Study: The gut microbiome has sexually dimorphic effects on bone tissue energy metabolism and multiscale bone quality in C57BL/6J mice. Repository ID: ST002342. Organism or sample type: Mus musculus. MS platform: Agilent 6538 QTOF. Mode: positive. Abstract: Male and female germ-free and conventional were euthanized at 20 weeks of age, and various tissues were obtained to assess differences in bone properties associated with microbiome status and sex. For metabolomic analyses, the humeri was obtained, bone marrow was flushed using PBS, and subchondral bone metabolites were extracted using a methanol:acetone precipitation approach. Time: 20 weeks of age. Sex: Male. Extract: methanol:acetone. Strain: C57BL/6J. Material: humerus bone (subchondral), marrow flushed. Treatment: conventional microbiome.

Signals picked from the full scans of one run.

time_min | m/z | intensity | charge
18.69 | 132.063 | 1.7e3 | -
18.69 | 106.062 | 1.3e3 | -
18.69 | 266.954 | 1.2e3 | -
18.71 | 246.857 | 2.8e3 | -
18.71 | 134.891 | 2.7e3 | -
18.71 | 191.938 | 2.3e3 | -
18.71 | 301.134 | 1.9e3 | -
18.71 | 1543.931 | 9.2e2 | -
18.74 | 107.947 | 8.0e3 | -
18.74 | 138.961 | 2.3e3 | -
18.74 | 111.011 | 1.5e3 | -
18.74 | 105.940 | 1.4e3 | -
18.74 | 231.249 | 1.0e3 | -
18.76 | 110.005 | 4.1e3 | -
18.76 | 172.856 | 2.6e3 | -
18.76 | 120.949 | 2.2e3 | -
18.76 | 204.884 | 1.4e3 | -
18.78 | 305.148 | 1.5e3 | -
18.78 | 250.174 | 9.3e2 | -
18.80 | 181.981 | 6.8e3 | -
18.80 | 130.978 | 1.9e3 | -
18.83 | 118.907 | 4.0e3 | -
18.83 | 142.974 | 2.8e3 | -
18.83 | 220.932 | 1.9e3 | -
18.83 | 276.886 | 1.1e3 | -
18.85 | 131.927 | 6.7e3 | -
18.85 | 116.973 | 4.3e3 | -
18.85 | 193.991 | 2.1e3 | -
18.85 | 178.024 | 1.7e3 | -
18.85 | 109.099 | 1.3e3 | -
18.85 | 145.925 | 1.3e3 | -
18.85 | 342.231 | 9.1e2 | -
18.87 | 136.996 | 6.1e3 | -
18.87 | 110.941 | 5.3e3 | -
18.87 | 114.955 | 4.5e3 | -
18.87 | 137.962 | 3.0e3 | -
18.87 | 240.953 | 2.4e3 | -
18.87 | 245.095 | 1.4e3 | -
18.89 | 158.972 | 2.9e3 | -
18.89 | 120.078 | 1.9e3 | -
18.89 | 116.947 | 1.4e3 | -
18.92 | 100.928 | 9.6e3 | -
18.92 | 153.000 | 1.5e3 | -
18.94 | 110.956 | 2.6e3 | -
18.94 | 143.995 | 1.9e3 | -
18.94 | 121.968 | 1.5e3 | -
18.96 | 164.916 | 1.0e3 | -
18.99 | 116.958 | 1.2e3 | -
19.01 | 149.935 | 1.7e3 | -
19.01 | 132.075 | 1.2e3 | -
19.03 | 214.910 | 2.8e3 | -
19.03 | 102.951 | 2.4e3 | -
19.03 | 208.906 | 2.1e3 | -
19.03 | 204.884 | 1.5e3 | -
19.05 | 150.123 | 1.5e3 | -
19.12 | 128.948 | 3.8e3 | -
19.12 | 175.915 | 2.2e3 | -
19.12 | 239.234 | 1.5e3 | -
19.14 | 115.956 | 9.7e3 | -
19.14 | 217.097 | 4.4e3 | -
19.14 | 413.261 | 2.9e3 | -
19.17 | 214.915 | 3.6e3 | -
19.17 | 172.856 | 2.2e3 | -
19.17 | 132.071 | 1.8e3 | -
19.19 | 133.924 | 2.9e3 | -
19.19 | 240.953 | 2.0e3 | -
19.19 | 297.158 | 1.1e3 | -
19.19 | 210.906 | 1.1e3 | -
19.21 | 102.937 | 4.0e3 | -
19.21 | 285.271 | 2.1e3 | -
19.21 | 120.952 | 1.9e3 | -
19.21 | 126.997 | 1.4e3 | -
19.24 | 142.958 | 1.3e3 | -
19.26 | 1221.976 | 2.3e3 | -
19.26 | 111.965 | 1.8e3 | -
19.26 | 138.961 | 1.6e3 | -
19.26 | 109.099 | 1.5e3 | -
19.26 | 162.903 | 1.4e3 | -
19.26 | 1559.909 | 1.4e3 | -
19.26 | 177.950 | 1.2e3 | -
19.28 | 100.939 | 5.5e3 | -
19.28 | 138.994 | 3.2e3 | -
19.28 | 130.978 | 2.1e3 | -
19.28 | 149.901 | 1.8e3 | -
19.28 | 102.007 | 9.2e2 | -
19.30 | 168.951 | 3.1e3 | -
19.30 | 231.905 | 1.6e3 | -
19.30 | 116.958 | 1.5e3 | -
19.33 | 133.004 | 1.6e3 | -
19.35 | 111.940 | 2.4e3 | -
19.35 | 193.923 | 1.9e3 | -
19.35 | 134.988 | 1.8e3 | -
19.35 | 106.062 | 1.1e3 | -
19.37 | 117.931 | 3.7e3 | -
19.37 | 158.946 | 2.7e3 | -
19.37 | 158.959 | 2.5e3 | -
19.37 | 156.957 | 1.6e3 | -
19.37 | 121.968 | 1.6e3 | -
19.37 | 100.074 | 1.3e3 | -
19.39 | 143.995 | 1.2e3 | -
19.39 | 231.900 | 1.1e3 | -
19.42 | 141.953 | 8.3e3 | -
19.42 | 110.974 | 2.0e3 | -
19.42 | 132.063 | 2.0e3 | -
19.42 | 130.962 | 1.2e3 | -
19.44 | 178.024 | 1.9e3 | -
19.44 | 153.000 | 1.7e3 | -
19.44 | 277.210 | 1.3e3 | -
19.46 | 126.957 | 1.7e3 | -
19.48 | 214.915 | 3.5e3 | -
19.48 | 150.912 | 2.1e3 | -
19.48 | 145.925 | 1.9e3 | -
19.51 | 109.073 | 1.3e3 | -
19.53 | 142.970 | 2.0e3 | -
19.53 | 150.929 | 1.9e3 | -
19.53 | 132.075 | 1.8e3 | -
19.53 | 149.905 | 1.7e3 | -
19.53 | 226.901 | 1.7e3 | -
19.53 | 193.972 | 1.4e3 | -
19.55 | 132.899 | 3.5e3 | -
19.55 | 120.949 | 2.1e3 | -
19.55 | 217.851 | 9.5e2 | -
19.58 | 285.271 | 2.2e3 | -
19.58 | 269.129 | 1.0e3 | -
19.60 | 105.008 | 1.6e3 | -
19.60 | 132.071 | 1.6e3 | -
19.60 | 162.912 | 1.0e3 | -
19.62 | 116.992 | 2.9e3 | -
19.62 | 138.101 | 2.5e3 | -
19.62 | 135.001 | 2.1e3 | -
19.62 | 116.947 | 1.4e3 | -
19.62 | 112.987 | 1.4e3 | -
19.64 | 126.997 | 1.5e3 | -
19.64 | 220.927 | 1.5e3 | -
19.64 | 120.903 | 1.3e3 | -
19.64 | 153.000 | 1.2e3 | -
19.64 | 215.083 | 1.1e3 | -
19.67 | 132.936 | 2.0e3 | -
19.67 | 120.078 | 1.5e3 | -
19.69 | 158.976 | 2.5e3 | -
19.69 | 240.877 | 1.0e3 | -
19.69 | 133.908 | 9.8e2 | -
19.73 | 217.103 | 3.6e3 | -
19.73 | 381.291 | 1.9e3 | -
19.76 | 161.977 | 2.4e3 | -
19.76 | 134.988 | 2.3e3 | -
19.76 | 248.893 | 1.3e3 | -
19.76 | 243.936 | 1.0e3 | -
19.78 | 116.928 | 4.1e3 | -
19.78 | 126.961 | 2.0e3 | -
19.78 | 140.981 | 1.6e3 | -
19.78 | 132.099 | 1.2e3 | -
19.78 | 279.223 | 1.0e3 | -
19.80 | 120.964 | 7.3e3 | -
19.83 | 164.992 | 3.2e3 | -
19.83 | 134.997 | 1.8e3 | -
19.83 | 204.884 | 1.3e3 | -
19.83 | 270.912 | 1.3e3 | -
19.85 | 150.933 | 2.1e3 | -
19.85 | 126.124 | 2.0e3 | -
19.87 | 137.958 | 2.2e3 | -
19.89 | 214.910 | 3.0e3 | -
19.92 | 176.986 | 1.5e3 | -
19.92 | 132.063 | 1.5e3 | -
19.94 | 193.923 | 1.9e3 | -
19.96 | 125.984 | 2.0e3 | -
19.96 | 226.906 | 1.1e3 | -
19.98 | 244.915 | 2.5e3 | -
19.98 | 126.062 | 1.4e3 | -
19.98 | 204.884 | 9.6e2 | -
20.01 | 102.007 | 9.3e2 | -
20.03 | 305.239 | 1.7e3 | -
20.03 | 121.968 | 1.4e3 | -
20.03 | 130.962 | 1.2e3 | -
20.05 | 110.970 | 2.1e3 | -
20.08 | 136.057 | 3.4e3 | -
20.08 | 132.071 | 1.5e3 | -
20.08 | 106.047 | 1.5e3 | -
20.08 | 1543.934 | 1.2e3 | -
20.10 | 112.987 | 1.4e3 | -
20.10 | 297.158 | 1.2e3 | -
20.12 | 226.906 | 1.6e3 | -
20.12 | 112.046 | 1.5e3 | -
20.12 | 231.905 | 1.5e3 | -
20.14 | 217.097 | 4.7e3 | -
20.17 | 132.099 | 1.5e3 | -
20.19 | 102.053 | 2.5e3 | -
20.23 | 149.901 | 1.9e3 | -
20.23 | 111.965 | 1.2e3 | -
20.23 | 288.918 | 9.7e2 | -
20.26 | 111.011 | 1.5e3 | -
20.26 | 145.925 | 1.3e3 | -
20.28 | 156.887 | 2.3e3 | -
20.28 | 110.956 | 2.0e3 | -
20.28 | 425.210 | 1.9e3 | -
20.28 | 269.129 | 1.2e3 | -
20.28 | 164.916 | 1.1e3 | -
20.28 | 151.918 | 1.0e3 | -
20.30 | 123.077 | 1.7e3 | -
20.32 | 134.940 | 2.3e3 | -
